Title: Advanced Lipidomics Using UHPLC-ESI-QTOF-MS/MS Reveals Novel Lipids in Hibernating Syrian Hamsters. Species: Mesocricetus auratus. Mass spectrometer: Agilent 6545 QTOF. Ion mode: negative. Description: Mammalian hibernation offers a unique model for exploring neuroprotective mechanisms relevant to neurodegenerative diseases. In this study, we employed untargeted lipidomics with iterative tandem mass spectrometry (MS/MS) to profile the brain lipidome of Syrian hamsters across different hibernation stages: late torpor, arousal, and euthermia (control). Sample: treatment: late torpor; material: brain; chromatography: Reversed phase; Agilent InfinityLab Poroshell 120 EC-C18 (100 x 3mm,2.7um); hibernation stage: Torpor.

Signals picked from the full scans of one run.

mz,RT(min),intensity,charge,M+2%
613.540,3.54,3.3e3,1,-
397.273,3.54,2.7e3,-,-
391.231,3.54,2.3e3,1,-
422.274,3.54,2.3e3,-,-
599.524,3.54,2.1e3,1,-
666.297,3.54,1.3e3,1,-
748.299,3.54,1.0e3,-,-
459.236,3.54,9.5e2,-,-
707.544,3.54,6.5e2,-,-
932.311,3.54,6.5e2,-,-
395.313,3.55,8.4e2,1,-
415.306,3.55,3.0e3,1,-
608.393,3.55,6.8e2,1,-
435.287,3.58,7.4e2,-,-
468.281,3.59,1.0e3,-,-
373.309,3.59,1.0e3,-,-
185.944,3.60,1.1e3,-,-
469.005,3.60,1.1e3,-,-
357.279,3.64,3.6e3,1,-
506.324,3.64,2.8e3,1,-
169.983,3.65,1.2e3,-,-
492.970,3.66,6.8e2,-,-
176.948,3.69,1.1e3,-,-
157.123,3.71,1.3e3,-,-
242.176,3.72,2.6e3,1,-
102.974,3.72,8.8e2,-,-
223.025,3.74,2.8e3,1,-
313.077,3.74,1.8e3,-,-
239.061,3.74,1.7e3,-,-
396.217,3.74,1.3e3,1,-
170.969,3.75,8.8e2,-,-
399.322,3.75,8.6e2,-,-
314.079,3.75,6.8e2,-,-
165.040,3.75,7.2e2,-,-
182.935,3.78,7.9e2,-,-
403.306,3.81,3.6e3,1,-
188.959,3.81,1.1e3,-,-
172.998,3.81,1.0e3,-,-
146.966,3.84,2.7e3,-,-
101.967,3.84,2.2e3,-,-
551.012,3.87,8.9e2,-,-
439.320,3.87,8.1e2,1,71
546.317,3.88,1.9e3,1,-
239.066,3.88,1.2e3,-,-
628.321,3.89,1.1e3,1,-
519.293,3.89,1.0e3,-,-
710.322,3.89,7.1e2,-,-
157.123,3.91,1.8e3,-,-
242.176,3.92,3.7e3,1,-
363.291,3.93,6.4e2,-,-
715.973,3.94,1.8e3,-,-
627.556,3.95,2.1e3,1,-
495.334,3.96,8.4e2,-,-
671.520,3.97,3.8e3,1,-
391.261,3.97,2.3e3,1,-
689.557,3.97,2.3e3,1,-
1204.265,3.97,2.3e3,1,-
509.432,3.97,1.9e3,-,-
349.273,3.97,1.8e3,1,-
651.269,3.97,1.1e3,1,58
691.553,3.98,4.8e3,1,18
589.517,3.98,4.1e3,1,-
703.573,3.98,3.0e3,1,19
379.252,3.98,2.6e3,1,-
368.241,3.98,2.5e3,1,-
693.277,3.98,2.5e3,1,-
753.523,3.98,2.3e3,1,-
487.261,3.98,2.0e3,1,-
835.526,3.98,1.9e3,1,-
569.266,3.98,1.8e3,1,47
735.267,3.98,1.4e3,1,-
393.267,3.98,1.1e3,1,71
917.528,3.98,1.1e3,1,-
341.222,3.98,1.0e3,-,-
473.266,3.98,8.7e2,-,-
323.256,3.98,8.5e2,-,-
587.231,3.98,7.3e2,-,-
959.518,3.98,7.0e2,1,-
383.187,3.98,6.9e2,-,-
421.298,3.99,2.0e3,1,58
555.263,3.99,1.3e3,-,-
405.259,3.99,1.2e3,-,-
469.300,3.99,1.2e3,-,-
817.270,3.99,1.1e3,-,-
493.339,3.99,1.0e3,-,-
501.277,3.99,1.0e3,-,-
622.515,3.99,7.5e2,1,-
505.228,3.99,6.6e2,-,-
610.577,4.00,7.6e2,-,-
386.327,4.01,3.4e3,1,-
518.298,4.01,7.0e2,-,-
373.297,4.05,1.8e3,-,-
468.281,4.05,1.4e3,-,-
517.298,4.07,1.1e3,-,-
369.300,4.09,1.4e3,-,-
391.282,4.10,2.6e3,1,-
799.108,4.10,1.1e3,-,-
473.286,4.10,1.1e3,1,-
178.944,4.10,1.0e3,-,-
282.954,4.10,8.5e2,-,-
491.358,4.10,6.9e2,1,-
555.288,4.10,7.6e2,1,-
149.978,4.12,1.8e3,-,-
412.345,4.12,1.0e3,-,-
265.253,4.15,8.7e2,-,-
172.956,4.15,6.8e2,-,-
168.835,4.15,1.3e3,-,-
228.938,4.18,2.3e3,-,-
419.260,4.18,8.3e2,-,-
403.303,4.19,2.0e3,1,52
425.306,4.19,7.1e2,-,-
402.309,4.19,6.8e2,-,-
613.540,4.20,3.6e3,1,-
423.309,4.20,1.2e3,-,-
223.020,4.20,1.7e3,-,-
355.284,4.20,7.3e2,-,-
174.827,4.22,8.6e2,-,-
170.832,4.23,1.9e3,-,-
655.422,4.23,8.4e2,-,-
955.969,4.24,7.1e2,-,-
355.321,4.25,1.4e3,1,-
185.944,4.25,1.0e3,-,-
443.337,4.28,1.2e3,1,-
522.276,4.28,7.0e2,-,-
132.922,4.30,1.1e3,-,-
485.068,4.30,8.1e2,-,-
313.077,4.30,4.1e3,-,-
165.040,4.30,4.0e3,-,-
469.026,4.30,2.6e3,-,-
410.279,4.30,1.8e3,-,-
314.078,4.30,1.5e3,-,-
182.970,4.30,1.4e3,-,-
487.063,4.30,1.0e3,-,-
485.306,4.30,7.0e2,-,-
319.230,4.31,3.0e3,1,-
477.288,4.31,2.5e3,1,-
429.013,4.31,1.9e3,-,-
422.313,4.31,1.7e3,-,-
722.598,4.31,1.7e3,-,-
450.305,4.31,1.5e3,-,-
149.009,4.31,1.5e3,-,-
183.004,4.31,1.4e3,-,-
297.047,4.31,1.2e3,-,-
309.172,4.31,1.1e3,-,-
763.607,4.31,9.8e2,1,-
717.009,4.31,9.7e2,-,-
471.001,4.31,8.6e2,-,-
440.272,4.31,7.9e2,-,-
315.075,4.31,7.7e2,-,-
656.976,4.31,7.5e2,-,-
485.270,4.31,7.5e2,-,-
381.337,4.31,7.1e2,-,-
224.924,4.31,7.0e2,-,-
565.023,4.31,6.8e2,-,-
424.310,4.32,3.2e3,-,-
347.010,4.32,3.1e3,-,-
451.301,4.32,2.9e3,1,-
511.016,4.32,2.7e3,1,-
402.307,4.32,2.3e3,-,-
579.393,4.32,2.3e3,1,27
297.152,4.32,2.2e3,-,-
265.147,4.32,2.1e3,-,-
715.608,4.32,1.4e3,1,-
427.016,4.32,1.4e3,-,-
487.266,4.32,1.3e3,1,-
345.014,4.32,1.3e3,-,-
551.012,4.32,1.2e3,-,-
759.561,4.32,1.2e3,-,-
142.020,4.32,1.1e3,-,-
743.601,4.32,1.0e3,1,-
457.225,4.32,8.8e2,-,-
341.269,4.32,8.1e2,-,-
841.002,4.32,7.0e2,-,-
693.277,4.32,6.6e2,-,-
483.021,4.32,6.4e2,-,-
293.176,4.33,2.9e3,1,-
431.337,4.33,1.1e3,-,-
633.013,4.33,7.8e2,-,-
357.300,4.33,7.4e2,-,-
286.272,4.33,6.8e2,-,-
411.277,4.33,6.6e2,-,-
407.281,4.34,4.0e3,1,-
101.933,4.34,2.7e3,-,-
439.270,4.34,2.0e3,-,-
379.313,4.34,1.5e3,-,-
418.225,4.34,9.0e2,-,-
466.309,4.35,3.8e3,-,-
614.544,4.35,3.5e3,1,-
421.297,4.35,1.2e3,-,-
1025.044,4.35,7.3e2,-,-
395.312,4.35,1.7e3,-,-
403.264,4.35,1.2e3,-,-
430.983,4.35,8.2e2,-,-
383.316,4.36,1.8e3,-,-
445.255,4.36,6.9e2,-,-
171.138,4.38,7.5e2,-,-
468.281,4.39,2.5e3,-,-
691.552,4.39,7.3e2,1,-
401.338,4.40,7.5e2,-,-
471.279,4.41,1.6e3,-,-
